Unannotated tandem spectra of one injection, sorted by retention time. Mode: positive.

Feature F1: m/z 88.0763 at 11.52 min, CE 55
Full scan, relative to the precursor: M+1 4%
88.0763 : 999
74.8748 : 6
70.0660 : 20
65.8839 : 6
53.0023 : 5

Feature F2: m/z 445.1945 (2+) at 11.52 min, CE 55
304.8777 : 182
251.0366 : 195
238.9638 : 296
202.2520 : 278
194.9742 : 373
179.0858 : 999
178.0780 : 328
167.0556 : 217
166.9791 : 236
159.0765 : 173
149.0235 : 498
105.0340 : 601
91.0579 : 476
73.0476 : 212

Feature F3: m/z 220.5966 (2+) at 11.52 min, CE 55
253.0749 : 377
214.9845 : 324
196.9745 : 999
192.0332 : 343
186.9902 : 481
179.0860 : 623
178.0778 : 432
171.0141 : 347
168.9794 : 654
166.9794 : 200
140.9847 : 770
81.0705 : 206
57.0706 : 214
56.9656 : 229

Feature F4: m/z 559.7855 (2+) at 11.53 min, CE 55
432.2210 : 26
328.1937 : 41
308.1670 : 41
181.0922 : 38
180.0892 : 180
179.0859 : 999
178.0779 : 489
149.0235 : 57
81.0706 : 23

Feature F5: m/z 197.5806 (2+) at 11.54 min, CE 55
312.5409 : 40
243.5422 : 49
241.0420 : 41
207.5454 : 38
184.2760 : 41
178.0776 : 57
169.0651 : 73
154.0734 : 147
153.0701 : 999
152.0622 : 380
141.0698 : 101
127.3762 : 42
95.0862 : 60
91.0548 : 108

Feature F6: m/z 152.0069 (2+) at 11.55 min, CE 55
202.8645 : 301
123.0327 : 999
122.0321 : 355
121.0398 : 396
121.0288 : 777
111.0795 : 585
111.0444 : 285
110.0717 : 250
107.0858 : 191
95.0857 : 166
93.0342 : 246
67.0460 : 169
66.0427 : 285
65.0394 : 786

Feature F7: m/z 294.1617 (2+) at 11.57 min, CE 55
353.2472 : 45
330.2318 : 109
313.2242 : 51
312.2214 : 490
304.8662 : 82
202.2742 : 130
202.2628 : 40
180.0893 : 99
179.0858 : 999
178.0779 : 506
98.0605 : 54
95.0497 : 41
69.0706 : 45
56.9656 : 97

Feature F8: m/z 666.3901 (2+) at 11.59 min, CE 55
385.1474 : 59
384.1447 : 94
356.2114 : 66
338.2011 : 64
330.2319 : 76
329.0841 : 93
328.0815 : 160
327.0779 : 81
313.2249 : 59
312.2213 : 331
294.2113 : 58
180.0891 : 118
179.0858 : 999
178.0779 : 518

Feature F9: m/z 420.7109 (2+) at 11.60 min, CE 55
328.1930 : 50
310.1833 : 29
308.1676 : 44
304.8699 : 40
235.9776 : 41
204.3509 : 26
204.3395 : 38
180.0891 : 115
179.0859 : 999
178.0779 : 603
165.0700 : 60
149.0237 : 112
105.0341 : 63

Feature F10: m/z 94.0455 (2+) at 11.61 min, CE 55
129.5114 : 131
121.9574 : 157
105.0451 : 294
101.8499 : 129
91.0549 : 362
80.6684 : 168
68.2388 : 136
67.0550 : 999
63.1527 : 131
60.8536 : 142
56.5089 : 130
56.4155 : 129
55.0551 : 185
53.0395 : 252

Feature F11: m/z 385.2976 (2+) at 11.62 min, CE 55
368.3534 : 95
311.2948 : 406
304.8769 : 121
202.2307 : 153
179.0858 : 127
123.1172 : 322
122.0548 : 76
120.0578 : 999
102.0919 : 360
95.0861 : 120
84.0815 : 128
81.0705 : 306
80.0268 : 82
57.0707 : 91

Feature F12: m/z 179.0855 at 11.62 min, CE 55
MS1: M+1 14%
179.0860 : 999
177.0702 : 27

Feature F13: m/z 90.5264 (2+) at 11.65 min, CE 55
154.9905 : 163
133.9750 : 172
131.9745 : 359
117.9599 : 177
116.9725 : 225
115.9645 : 650
113.9641 : 999
108.9589 : 103
98.5125 : 109
97.0100 : 189
88.0047 : 214
87.0047 : 310
72.9379 : 213
65.0394 : 148

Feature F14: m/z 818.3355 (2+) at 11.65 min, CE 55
337.1225 : 38
273.0435 : 108
271.0643 : 69
253.0538 : 55
241.0537 : 98
233.0447 : 62
215.0340 : 111
212.0709 : 73
207.0654 : 100
189.0548 : 486
180.0891 : 137
179.0858 : 999
178.0779 : 705
171.0443 : 113

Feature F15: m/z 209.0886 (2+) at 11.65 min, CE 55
182.0683 : 68
181.0650 : 999
179.0854 : 76
153.0702 : 223
152.0620 : 60
123.1083 : 75
120.0811 : 124
117.9600 : 130
109.0926 : 68
95.0862 : 66
93.0705 : 79
69.0707 : 50
56.9656 : 51
55.0550 : 52

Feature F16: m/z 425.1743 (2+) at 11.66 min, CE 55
273.0435 : 53
241.0535 : 38
233.0446 : 61
215.0342 : 76
212.0709 : 85
207.0654 : 141
204.1574 : 33
190.0582 : 28
189.0549 : 535
180.0892 : 127
179.0859 : 999
178.0780 : 584
171.0444 : 120
169.0284 : 24

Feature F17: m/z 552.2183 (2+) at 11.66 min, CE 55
273.0436 : 89
271.0645 : 47
255.0338 : 31
253.0545 : 34
241.0539 : 75
233.0448 : 59
215.0341 : 95
212.0709 : 67
207.0655 : 136
189.0549 : 487
180.0892 : 167
179.0860 : 999
178.0780 : 639
171.0444 : 99

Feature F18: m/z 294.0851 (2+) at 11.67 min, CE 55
312.2218 : 99
304.8703 : 190
204.0306 : 90
202.1968 : 206
202.1848 : 92
180.0893 : 221
179.0860 : 999
178.0778 : 559
98.0607 : 114
95.0861 : 106
81.0706 : 115
72.0815 : 62
69.0707 : 63
67.0551 : 62

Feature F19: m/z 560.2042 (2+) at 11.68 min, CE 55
387.0833 : 26
353.0951 : 167
335.0840 : 42
239.0155 : 45
228.0435 : 44
205.0273 : 47
204.2725 : 24
187.0168 : 109
185.0010 : 46
180.0893 : 135
179.0859 : 999
178.0780 : 726
169.0061 : 79
165.0702 : 92

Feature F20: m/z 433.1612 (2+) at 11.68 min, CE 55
353.0954 : 110
335.0852 : 47
304.8827 : 67
304.8612 : 44
239.0161 : 42
205.0275 : 56
187.0166 : 130
185.0009 : 60
180.0892 : 137
179.0860 : 999
178.0779 : 731
169.0061 : 74
165.0701 : 81
72.0815 : 54

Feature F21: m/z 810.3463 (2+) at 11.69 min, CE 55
304.8707 : 43
256.0892 : 23
255.0871 : 88
214.1039 : 29
196.0932 : 45
193.0851 : 24
192.0892 : 36
191.0879 : 277
180.0891 : 145
179.0860 : 999
178.0780 : 766
173.0774 : 221
171.0617 : 24
165.0701 : 80

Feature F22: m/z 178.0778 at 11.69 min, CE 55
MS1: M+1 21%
178.0778 : 999
176.0623 : 8
152.0622 : 13

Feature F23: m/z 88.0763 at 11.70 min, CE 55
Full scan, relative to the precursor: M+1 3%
88.0763 : 999
70.0658 : 9
69.0614 : 6
68.9955 : 5
63.9288 : 6

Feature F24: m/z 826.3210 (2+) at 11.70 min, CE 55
387.0832 : 28
354.0975 : 30
353.0949 : 238
335.0842 : 67
239.0155 : 36
228.0431 : 42
205.0271 : 41
187.0167 : 110
185.0010 : 40
180.0891 : 104
179.0858 : 999
178.0779 : 715
169.0061 : 66
165.0701 : 65

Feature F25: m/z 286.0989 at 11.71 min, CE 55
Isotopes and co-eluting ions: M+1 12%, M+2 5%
273.0431 : 83
241.0536 : 82
215.0344 : 59
212.0710 : 87
207.0655 : 154
189.0549 : 704
180.0892 : 113
179.0860 : 832
178.0779 : 999
171.0443 : 169
171.0141 : 364
169.0285 : 94
155.0192 : 73
153.0034 : 61

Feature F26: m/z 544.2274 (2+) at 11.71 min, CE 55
273.0977 : 20
255.0869 : 47
196.0930 : 21
191.0879 : 238
180.0892 : 85
179.0858 : 999
178.0779 : 548
173.0775 : 139
165.0704 : 64
95.0861 : 23
81.0705 : 23

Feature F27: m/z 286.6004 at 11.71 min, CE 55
273.0441 : 75
241.0538 : 68
215.0339 : 57
212.0708 : 82
207.0655 : 151
203.0410 : 51
189.0548 : 617
180.0893 : 127
179.0862 : 753
178.0779 : 999
171.0443 : 177
171.0141 : 57
169.0286 : 82
56.9656 : 61

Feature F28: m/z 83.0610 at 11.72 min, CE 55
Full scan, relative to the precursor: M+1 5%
83.0611 : 975
71.0298 : 53
56.0503 : 999
55.0551 : 42

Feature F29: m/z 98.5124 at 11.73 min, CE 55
72.9380 : 23
70.0660 : 71
57.9357 : 22
57.0456 : 22
56.9657 : 49
56.0585 : 25
56.0504 : 30
56.0139 : 611
55.0551 : 999
55.0188 : 94
53.0394 : 56

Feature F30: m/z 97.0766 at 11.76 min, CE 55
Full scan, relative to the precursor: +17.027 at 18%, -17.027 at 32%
97.0766 : 366
90.9483 : 27
72.9379 : 28
70.0659 : 72
65.9373 : 23
61.0541 : 33
58.8938 : 22
56.0503 : 88
56.0139 : 554
55.0551 : 999
55.0187 : 98
53.0395 : 48

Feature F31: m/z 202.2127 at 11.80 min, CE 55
171.0145 : 938
147.1173 : 888
121.0434 : 917
119.0858 : 999
56.9264 : 949
56.9140 : 845
56.8992 : 960
51.0722 : 756

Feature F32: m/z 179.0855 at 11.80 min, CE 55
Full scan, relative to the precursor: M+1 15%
179.0859 : 999
177.0701 : 30

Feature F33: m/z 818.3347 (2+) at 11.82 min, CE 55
337.1225 : 34
273.0435 : 103
271.0643 : 65
253.0537 : 59
241.0537 : 92
233.0448 : 64
215.0340 : 122
212.0708 : 86
207.0654 : 101
189.0548 : 493
180.0891 : 135
179.0857 : 999
178.0779 : 675
171.0442 : 107

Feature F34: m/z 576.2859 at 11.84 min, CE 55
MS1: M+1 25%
428.0559 : 24
395.3315 : 24
354.8678 : 23
304.8774 : 51
206.0294 : 67
180.0888 : 45
179.0858 : 999
178.0779 : 276
115.0871 : 29
98.0606 : 29
80.8870 : 24
72.0816 : 88
65.8887 : 27
55.0550 : 35

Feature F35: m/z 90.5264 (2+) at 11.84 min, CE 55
154.9905 : 140
133.9749 : 146
131.9745 : 308
117.9598 : 155
116.9723 : 254
115.9645 : 744
113.9641 : 999
98.5127 : 144
97.0102 : 133
88.0049 : 305
87.0047 : 287
72.9379 : 180
65.0394 : 121
57.9357 : 78

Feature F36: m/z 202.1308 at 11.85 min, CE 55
104.2832 : 939
82.0156 : 827
73.3579 : 999
60.5959 : 865

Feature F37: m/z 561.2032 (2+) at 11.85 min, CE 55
353.0950 : 88
335.0854 : 27
241.0166 : 30
239.0161 : 24
228.0437 : 30
187.0167 : 64
185.0017 : 28
182.0964 : 23
181.0926 : 91
180.0895 : 261
179.0861 : 999
178.0779 : 644
169.0061 : 39
165.0701 : 82

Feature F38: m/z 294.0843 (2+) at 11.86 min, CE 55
312.2217 : 78
304.8695 : 115
204.5337 : 101
180.0893 : 169
179.0859 : 999
178.0780 : 585
165.0704 : 134
98.0606 : 158
95.0862 : 159
95.0496 : 92
81.0707 : 147
69.0707 : 86
67.0551 : 110
57.0707 : 97

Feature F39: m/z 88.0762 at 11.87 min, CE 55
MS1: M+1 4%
88.0763 : 999
72.0453 : 6
70.0659 : 21

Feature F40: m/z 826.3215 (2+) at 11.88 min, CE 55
354.0988 : 38
353.0951 : 207
335.0847 : 45
269.0262 : 24
239.0154 : 35
228.0433 : 44
205.0274 : 37
187.0168 : 100
185.0012 : 43
180.0893 : 150
179.0860 : 999
178.0780 : 750
169.0061 : 59
165.0702 : 65

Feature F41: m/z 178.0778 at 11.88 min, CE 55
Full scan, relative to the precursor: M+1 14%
178.0778 : 999
176.0624 : 10
152.0622 : 14

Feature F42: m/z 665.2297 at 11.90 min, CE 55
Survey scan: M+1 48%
384.1440 : 32
328.0819 : 93
327.0784 : 105
304.8691 : 41
251.0473 : 26
203.0817 : 43
202.0953 : 39
180.0890 : 71
179.0858 : 999
178.0779 : 571
158.0603 : 23
157.0762 : 296
130.0654 : 206
57.0707 : 46

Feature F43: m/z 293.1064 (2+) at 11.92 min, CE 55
273.0441 : 39
247.0607 : 36
241.0541 : 51
229.0496 : 97
226.0869 : 69
221.0810 : 135
203.0705 : 434
201.0546 : 57
185.0601 : 70
183.0444 : 145
180.0891 : 97
179.0859 : 999
178.0779 : 731
110.0605 : 47

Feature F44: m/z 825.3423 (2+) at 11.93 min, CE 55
273.0433 : 62
253.0539 : 34
241.0535 : 59
229.0499 : 55
221.0809 : 32
215.0337 : 35
207.0650 : 38
203.8204 : 32
203.0704 : 110
189.0548 : 189
180.0890 : 106
179.0857 : 999
178.0778 : 679
171.0443 : 46

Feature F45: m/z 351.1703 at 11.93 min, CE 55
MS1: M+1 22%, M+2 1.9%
306.2792 : 213
292.2630 : 50
180.0892 : 75
179.0858 : 999
178.0779 : 750
93.0373 : 122
91.0579 : 95
81.0705 : 45
79.0215 : 56
77.0424 : 133
75.0267 : 54
73.0474 : 34
69.0707 : 125
61.0112 : 45

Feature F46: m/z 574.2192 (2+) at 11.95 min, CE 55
367.1109 : 80
349.0997 : 29
304.8704 : 65
268.9897 : 25
239.0158 : 58
201.0323 : 191
199.0166 : 58
180.0890 : 116
179.0859 : 999
178.0779 : 771
173.0011 : 86
165.0702 : 69
154.9901 : 59
117.9590 : 46

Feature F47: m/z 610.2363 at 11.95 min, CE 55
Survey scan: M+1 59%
217.0031 : 26
205.0761 : 80
196.0840 : 45
195.0807 : 633
191.0241 : 35
179.0859 : 76
178.0781 : 47
177.0701 : 38
168.0889 : 59
167.0858 : 999
165.0700 : 72
152.0624 : 41
148.0182 : 25
146.0027 : 26

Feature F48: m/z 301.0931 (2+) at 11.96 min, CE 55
304.8812 : 406
304.8596 : 153
180.0888 : 224
179.0860 : 999
178.0779 : 984
173.1328 : 186
165.0703 : 170
133.1014 : 876
131.0860 : 289
109.1016 : 154
77.2288 : 144
74.0433 : 152
71.0509 : 141
65.5878 : 185

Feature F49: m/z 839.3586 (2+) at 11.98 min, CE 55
351.1382 : 70
273.0437 : 57
252.0658 : 44
247.0604 : 89
241.0536 : 55
229.0499 : 196
226.0865 : 73
221.0811 : 105
203.0705 : 430
185.0599 : 79
183.0443 : 91
180.0891 : 134
179.0858 : 999
178.0779 : 703

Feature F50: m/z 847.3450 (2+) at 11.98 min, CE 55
367.1106 : 143
349.0998 : 59
239.0157 : 51
219.0427 : 27
201.0323 : 159
199.0166 : 42
183.0217 : 31
180.0891 : 107
179.0859 : 999
178.0779 : 771
173.0012 : 64
165.0700 : 64
154.9905 : 58
117.9589 : 30

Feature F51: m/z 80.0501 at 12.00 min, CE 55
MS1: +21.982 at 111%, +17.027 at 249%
80.0502 : 999
70.9627 : 41
54.0347 : 309
53.0031 : 65
52.0193 : 32

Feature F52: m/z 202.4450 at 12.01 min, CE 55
157.0761 : 790
133.1014 : 898
121.1015 : 801
121.0434 : 999
105.0703 : 899
55.9634 : 676

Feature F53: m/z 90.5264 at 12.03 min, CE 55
89.0027 : 141
88.0048 : 823
87.0047 : 999
81.0147 : 138
77.9997 : 163
72.9379 : 898
65.8856 : 123
65.0394 : 244
61.0110 : 141
60.9355 : 138
57.9356 : 173
56.9657 : 130
52.9868 : 119

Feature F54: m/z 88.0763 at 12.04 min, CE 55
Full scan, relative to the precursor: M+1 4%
88.0763 : 999
76.9078 : 6
70.0660 : 11

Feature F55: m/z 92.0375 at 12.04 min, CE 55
89.0025 : 374
76.9994 : 78
65.0393 : 113
59.9310 : 99
58.0174 : 94
52.0191 : 999

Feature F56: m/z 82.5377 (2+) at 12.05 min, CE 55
67.0424 : 28
56.9657 : 35
56.0503 : 999
55.0552 : 21

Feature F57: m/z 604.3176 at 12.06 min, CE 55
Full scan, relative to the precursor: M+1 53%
590.7152 : 45
510.8445 : 45
440.7944 : 49
304.8807 : 215
194.0969 : 115
193.0905 : 47
180.0890 : 98
179.0861 : 428
178.0779 : 162
177.1281 : 73
86.0971 : 72
69.0708 : 50
59.0613 : 200
58.0660 : 999

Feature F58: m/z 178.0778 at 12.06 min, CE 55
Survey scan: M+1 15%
178.0778 : 999
176.0622 : 9
152.0621 : 14

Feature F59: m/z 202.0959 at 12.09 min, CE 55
121.0641 : 796
119.0856 : 997
107.0865 : 999
97.0051 : 749
95.0860 : 889

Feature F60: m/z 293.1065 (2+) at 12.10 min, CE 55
264.2688 : 114
229.0499 : 122
226.0865 : 86
221.0811 : 180
203.0704 : 522
185.0599 : 89
183.0443 : 161
180.0890 : 124
179.0859 : 999
178.0779 : 825
110.0605 : 369
98.0606 : 78
96.0449 : 86
69.0706 : 82

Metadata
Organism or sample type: Bacteroides fragilis
Instrument: Thermo Q-Exactive HF
Method: Fmoc-derivatization-LC-HRMS
Time: 24 h
Material: microbial cells
Treatment: 13C-labelled inulin tracer
Strain: ATCC 25285
Run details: sample source: Bacteroides fragilis cells
Data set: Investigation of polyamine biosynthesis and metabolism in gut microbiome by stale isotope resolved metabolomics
